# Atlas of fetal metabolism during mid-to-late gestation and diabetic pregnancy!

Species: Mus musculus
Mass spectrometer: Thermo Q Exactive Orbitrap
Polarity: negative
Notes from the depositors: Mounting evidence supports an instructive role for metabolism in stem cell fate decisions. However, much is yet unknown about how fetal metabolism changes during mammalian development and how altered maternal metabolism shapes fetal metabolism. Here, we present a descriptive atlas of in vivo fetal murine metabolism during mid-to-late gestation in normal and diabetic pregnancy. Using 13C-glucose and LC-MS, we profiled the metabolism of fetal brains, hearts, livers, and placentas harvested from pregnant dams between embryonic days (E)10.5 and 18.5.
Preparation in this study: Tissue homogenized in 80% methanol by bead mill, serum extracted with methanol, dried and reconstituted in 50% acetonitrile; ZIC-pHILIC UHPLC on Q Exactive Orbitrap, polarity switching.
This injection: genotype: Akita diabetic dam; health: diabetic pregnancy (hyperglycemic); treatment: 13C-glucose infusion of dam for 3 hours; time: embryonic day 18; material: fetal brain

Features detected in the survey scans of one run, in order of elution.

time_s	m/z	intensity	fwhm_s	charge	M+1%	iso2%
147	121.014	2.3e4	32	-	-	-
147	166.060	2.1e4	22	-	-	-
147	133.085	1.7e4	39	-	-	-
151	188.985	1.4e5	16	-	-	-
151	115.002	7.6e4	16	-	-	-
151	277.059	5.5e4	26	-	-	-
151	411.187	2.9e4	32	-	-	-
151	166.956	2.7e4	129	-	-	-
151	297.242	1.1e4	36	-	-	-
154	257.077	3.1e4	81	-	-	-
154	184.895	2.7e4	35	-	-	-
154	275.103	2.5e4	42	-	-	-
154	166.109	2.5e4	45	-	-	-
154	132.866	2.4e4	29	-	-	-
154	125.898	2.1e4	19	-	-	-
154	263.064	1.7e4	29	-	-	-
154	285.072	1.4e4	29	-	-	-
154	121.023	1.3e4	32	-	-	-
154	479.213	1.3e4	23	-	-	-
157	121.039	1.9e5	26	1	6	-
157	176.037	1.7e5	45	1	11	-
157	130.930	6.9e4	36	-	-	-
157	123.901	6.6e4	36	-	-	-
157	304.078	6.1e4	35	-	-	-
157	105.934	5.3e4	42	-	-	-
157	114.935	4.6e4	36	-	-	-
157	182.946	4.1e4	45	-	-	-
157	116.933	2.5e4	26	-	-	-
157	188.034	2.4e4	48	-	-	-
157	392.030	1.5e4	91	-	-	-
157	268.070	1.3e4	74	-	-	-
160	250.036	1.3e5	119	-	-	-
160	146.027	1.1e5	42	-	-	-
160	188.938	5.6e4	107	-	-	-
160	182.979	4.5e4	51	-	-	-
160	174.022	4.4e4	39	-	-	-
160	272.018	3.4e4	97	-	-	-
160	231.134	3.2e4	58	-	-	-
160	132.928	3.1e4	36	-	-	-
160	228.931	2.4e4	81	-	-	-
160	107.933	2.2e4	36	-	-	-
160	184.977	1.5e4	39	-	-	-
160	260.928	1.1e4	72	-	-	-
164	242.982	1.0e5	39	-	-	-
164	237.090	9.7e4	70	-	-	-
164	204.912	2.9e4	97	-	-	-
164	215.046	2.6e4	104	-	-	-
164	248.079	2.2e4	71	-	-	-
164	266.010	2.1e4	113	-	-	-
164	209.089	1.8e4	90	-	-	-
164	184.942	1.4e4	58	-	-	-
164	186.964	1.3e4	104	-	-	-
167	206.045	1.6e5	119	-	-	-
167	151.050	1.1e5	32	-	-	-
167	377.141	5.1e4	119	-	-	-
167	312.010	3.4e4	94	-	-	-
167	140.977	3.2e4	100	-	-	-
167	125.899	1.7e4	32	-	-	-
167	276.054	1.1e4	26	-	-	-
167	175.060	1.1e4	39	-	-	-
167	347.987	1.1e4	16	-	-	-
170	182.990	1.3e5	93	-	-	-
170	122.966	9.4e4	116	-	-	-
170	144.011	8.7e4	45	-	-	-
170	361.045	7.1e4	55	-	-	-
170	100.021	6.7e4	49	-	-	-
170	147.065	3.3e4	42	-	-	-
170	232.118	3.2e4	48	-	-	-
170	343.062	3.1e4	90	-	-	-
170	210.006	3.0e4	35	-	-	-
170	199.017	2.4e4	23	-	-	-
170	208.933	2.0e4	81	-	-	-
173	113.034	1.1e5	32	-	-	-
173	177.021	7.4e4	36	-	-	-
173	355.096	2.7e4	100	-	-	-
173	211.036	2.3e4	39	-	-	-
173	421.167	1.9e4	120	-	-	-
173	188.001	1.7e4	16	-	-	-
173	229.143	1.7e4	74	-	-	-
173	278.113	1.5e4	55	-	-	-
173	116.906	1.3e4	45	-	-	-
173	416.947	1.2e4	26	-	-	-
177	183.030	8.2e4	29	-	-	-
177	187.107	4.5e4	65	-	-	-
177	290.028	4.3e4	100	-	-	-
177	220.935	4.1e4	113	-	-	-
177	206.949	2.5e4	74	-	-	-
177	151.006	2.5e4	39	-	-	-
177	138.054	1.8e4	52	-	-	-
177	204.032	1.7e4	39	-	-	-
177	491.989	1.7e4	88	-	-	-
177	284.088	1.4e4	29	-	-	-
177	140.964	1.3e4	97	-	-	-
177	207.101	1.2e4	62	-	-	-
177	244.905	1.1e4	55	-	-	-
180	298.912	6.2e4	91	-	-	-
180	232.924	3.9e4	72	-	-	-
180	182.981	3.4e4	39	-	-	-
180	156.942	2.5e4	97	-	-	-
180	168.998	2.2e4	39	-	-	-
180	114.956	2.1e4	129	-	-	-
180	119.070	2.0e4	26	-	-	-
180	152.045	1.6e4	32	-	-	-
180	263.043	1.6e4	26	-	-	-
180	397.171	1.4e4	13	-	-	-
180	195.042	1.3e4	22	-	-	-
180	253.080	1.2e4	39	-	-	-
180	134.959	1.2e4	32	-	-	-
180	158.027	1.1e4	19	-	-	-
183	182.935	1.5e5	13	-	-	-
183	227.066	8.0e4	32	-	-	-
183	182.993	6.1e4	10	-	-	-
183	192.032	5.8e4	46	-	-	-
183	281.088	3.5e4	39	-	-	-
183	173.956	3.3e4	94	-	-	-
183	290.062	3.1e4	19	-	-	-
183	255.088	3.0e4	49	-	-	-
183	235.952	2.7e4	72	-	-	-
183	174.953	2.5e4	78	-	-	-
183	134.972	2.0e4	85	-	-	-
183	166.060	2.0e4	49	-	-	-
183	288.057	1.6e4	94	-	-	-
183	226.953	1.6e4	113	-	-	-
183	445.077	1.3e4	16	-	-	-
183	157.060	1.1e4	62	-	-	-
186	217.118	1.2e5	49	1	12	-
186	197.962	4.9e4	26	-	-	-
186	320.894	2.3e4	97	-	-	-
186	85.003	1.4e4	78	-	-	-
186	199.959	1.4e4	19	-	-	-
186	199.953	1.3e4	72	-	-	-
186	186.076	1.3e4	65	-	-	-
186	219.939	1.2e4	65	-	-	-
189	252.087	6.6e4	49	-	-	-
189	133.990	4.9e4	32	-	-	-
189	185.025	2.8e4	39	-	-	-
189	203.001	1.8e4	16	-	-	-
189	335.987	1.6e4	36	-	-	-
189	226.047	1.5e4	26	-	-	-
189	255.097	1.5e4	36	-	-	-
189	335.901	1.3e4	65	-	-	-
189	128.070	1.2e4	39	-	-	-
189	144.966	1.1e4	55	-	-	-
193	149.045	4.1e4	39	-	-	-
193	158.045	2.3e4	55	-	-	-
193	138.940	2.2e4	113	-	-	-
193	258.145	1.9e4	46	-	-	-
193	310.115	1.8e4	39	-	-	-
193	280.902	1.5e4	85	-	-	-
193	378.030	1.0e4	29	-	-	-
196	182.897	1.2e5	62	-	-	-
196	184.893	4.2e4	62	-	-	-
196	446.176	3.9e4	29	-	-	-
196	222.076	3.2e4	46	-	-	-
196	390.968	3.1e4	42	-	-	-
196	136.990	2.3e4	39	-	-	-
196	277.930	1.4e4	81	-	-	-
196	392.965	1.3e4	33	-	-	-
196	242.960	1.1e4	55	-	-	-
199	126.951	6.2e4	23	-	-	-
199	259.013	3.0e4	46	-	-	-
199	182.045	2.7e4	33	-	-	-
199	470.007	2.6e4	101	-	-	-
199	111.031	2.2e4	20	-	-	-
199	103.050	1.6e4	26	-	-	-
199	704.391	1.5e4	30	-	-	-
199	225.087	1.4e4	65	-	-	-
199	111.049	1.3e4	17	-	-	-
199	88.002	1.1e4	36	-	-	-
202	198.953	1.1e5	120	-	-	-
202	112.022	8.6e4	26	-	-	-
202	163.070	6.1e4	42	-	-	-
202	223.075	4.1e4	39	-	-	-
202	436.113	3.8e4	30	-	-	-
202	151.011	2.9e4	26	-	-	-
202	254.079	2.5e4	46	-	-	-
202	399.057	2.4e4	39	-	-	-
202	322.107	1.9e4	23	-	-	-
202	381.132	1.7e4	26	-	-	-
202	422.035	1.4e4	39	-	-	-
202	111.015	1.2e4	13	-	-	-
206	429.189	7.8e4	49	-	-	-
206	218.068	5.2e4	52	-	-	-
206	257.924	2.9e4	101	-	-	-
206	215.066	2.7e4	49	-	-	-
206	256.058	2.4e4	46	-	-	-
206	297.916	2.1e4	75	-	-	-
206	126.054	1.7e4	94	-	-	-
206	215.103	1.6e4	55	-	-	-
206	438.110	1.5e4	26	-	-	-
206	114.018	1.2e4	84	-	-	-
206	299.912	1.1e4	65	-	-	-
209	281.098	1.3e5	52	1	12	-
209	212.001	1.2e5	23	-	-	-
209	322.076	9.7e4	46	1	14	-
209	276.931	7.1e4	107	-	-	-
209	218.139	5.0e4	26	-	-	-
209	163.017	4.9e4	27	-	-	-
209	218.017	4.4e4	30	-	-	-
209	266.088	3.5e4	43	-	-	-
